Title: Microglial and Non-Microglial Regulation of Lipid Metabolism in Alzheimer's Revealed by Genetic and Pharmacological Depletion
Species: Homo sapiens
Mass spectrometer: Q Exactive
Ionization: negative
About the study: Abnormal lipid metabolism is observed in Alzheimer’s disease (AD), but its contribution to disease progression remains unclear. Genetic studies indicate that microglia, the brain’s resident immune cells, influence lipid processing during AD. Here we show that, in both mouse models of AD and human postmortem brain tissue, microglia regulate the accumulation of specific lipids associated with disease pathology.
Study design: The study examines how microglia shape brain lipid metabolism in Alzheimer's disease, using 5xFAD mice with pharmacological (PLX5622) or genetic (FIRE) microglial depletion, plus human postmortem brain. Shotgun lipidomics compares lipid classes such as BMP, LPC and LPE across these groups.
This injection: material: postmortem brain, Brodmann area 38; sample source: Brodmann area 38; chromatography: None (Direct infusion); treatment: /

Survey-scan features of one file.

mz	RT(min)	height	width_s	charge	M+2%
870.505	3.14	9.1e4	8	-	-
746.382	3.14	8.1e4	11	-	-
834.488	3.15	1.0e5	5	-	-
810.938	3.15	9.6e4	9	-	-
918.659	3.16	1.1e5	4	-	-
741.483	3.16	9.9e4	10	-	-
699.974	3.17	1.1e5	17	-	-
678.458	3.17	1.0e5	5	-	-
647.611	3.17	8.8e4	12	-	-
760.981	3.19	1.8e5	15	-	-
788.574	3.19	1.2e5	3	-	-
594.876	3.20	1.0e5	17	-	-
748.494	3.20	8.7e4	8	-	-
882.504	3.22	1.4e5	5	-	-
781.528	3.22	1.0e5	56	-	-
850.549	3.25	1.9e5	21	-	-
798.558	3.25	9.0e4	13	-	-
658.377	3.25	8.7e4	26	-	-
570.336	3.25	8.0e4	9	-	-
792.548	3.26	2.0e5	9	-	-
718.460	3.26	9.8e4	24	-	-
896.484	3.26	8.7e4	23	-	-
675.935	3.26	8.5e4	7	-	-
576.949	3.27	1.1e5	36	-	-
946.484	3.27	1.1e5	9	-	-
742.933	3.27	9.4e4	12	-	-
894.616	3.28	9.4e4	12	-	-
850.550	3.30	1.7e5	10	-	-
786.559	3.31	1.8e5	9	-	-
834.563	3.31	1.3e5	7	-	-
626.946	3.31	1.2e5	15	-	-
796.508	3.31	1.2e5	25	-	-
740.479	3.31	9.9e4	24	-	-
773.546	3.31	9.3e4	13	-	-
750.475	3.31	9.3e4	7	-	-
647.612	3.31	9.2e4	22	-	-
922.648	3.31	9.1e4	11	-	-
847.525	3.31	9.0e4	15	-	-
846.542	3.31	8.9e4	14	-	-
960.927	3.31	8.7e4	25	-	-
616.357	3.31	8.7e4	10	-	-
776.517	3.31	8.1e4	26	-	-
788.574	3.31	1.0e5	8	-	-
754.568	3.31	8.8e4	16	-	-
870.505	3.31	8.2e4	12	-	-
588.488	3.33	7.9e4	6	-	-
678.397	3.34	1.1e5	3	-	-
845.639	3.34	1.0e5	6	-	-
606.875	3.34	8.5e4	5	-	-
881.493	3.34	8.3e4	37	-	-
826.549	3.35	9.8e4	10	-	-
752.553	3.35	9.7e4	32	-	-
752.507	3.35	9.2e4	16	-	-
862.605	3.35	8.1e4	14	-	-
788.499	3.37	9.5e4	20	-	-
870.614	3.37	9.3e4	9	-	-
629.369	3.37	8.1e4	14	-	-
882.504	3.38	1.1e5	5	-	-
838.585	3.38	1.0e5	31	-	-
741.483	3.38	9.8e4	7	-	-
915.579	3.38	9.7e4	13	-	-
678.458	3.38	9.2e4	3	-	-
810.938	3.38	9.1e4	15	-	-
710.966	3.38	9.8e4	19	-	-
872.528	3.39	8.7e4	5	-	-
792.548	3.42	2.2e5	21	-	-
624.948	3.43	9.3e4	25	-	-
723.490	3.43	9.2e4	19	-	-
699.974	3.43	8.4e4	16	-	-
751.521	3.43	8.0e4	11	-	-
788.573	3.44	9.3e4	7	-	-
567.530	3.44	8.3e4	4	-	-
821.547	3.45	1.0e5	31	-	-
646.366	3.45	8.8e4	9	-	-
892.525	3.45	8.5e4	14	-	-
560.330	3.45	8.4e4	15	-	-
826.551	3.46	9.2e4	23	-	-
678.458	3.49	1.0e5	8	-	-
842.511	3.49	9.0e4	7	-	-
932.503	3.49	8.4e4	34	-	-
636.346	3.49	8.2e4	3	-	-
868.518	3.50	1.4e5	13	-	-
750.476	3.50	1.4e5	5	-	-
678.398	3.50	1.1e5	16	-	-
838.585	3.50	9.5e4	7	-	-
828.568	3.50	8.0e4	15	-	-
603.507	3.52	9.4e4	15	-	-
701.989	3.52	9.0e4	2	-	-
734.948	3.52	7.9e4	6	-	-
912.479	3.53	9.3e4	22	-	-
831.531	3.54	8.4e4	7	-	-
788.574	3.55	9.2e4	5	-	-
706.387	3.56	8.1e4	25	-	-
678.459	3.57	1.1e5	5	-	-
845.639	3.57	8.1e4	8	-	-
634.366	3.58	1.6e5	11	-	-
581.429	3.58	8.0e4	20	-	-
862.607	3.58	8.0e4	10	-	-
770.499	3.61	1.1e5	7	-	-
684.580	3.61	8.7e4	8	-	-
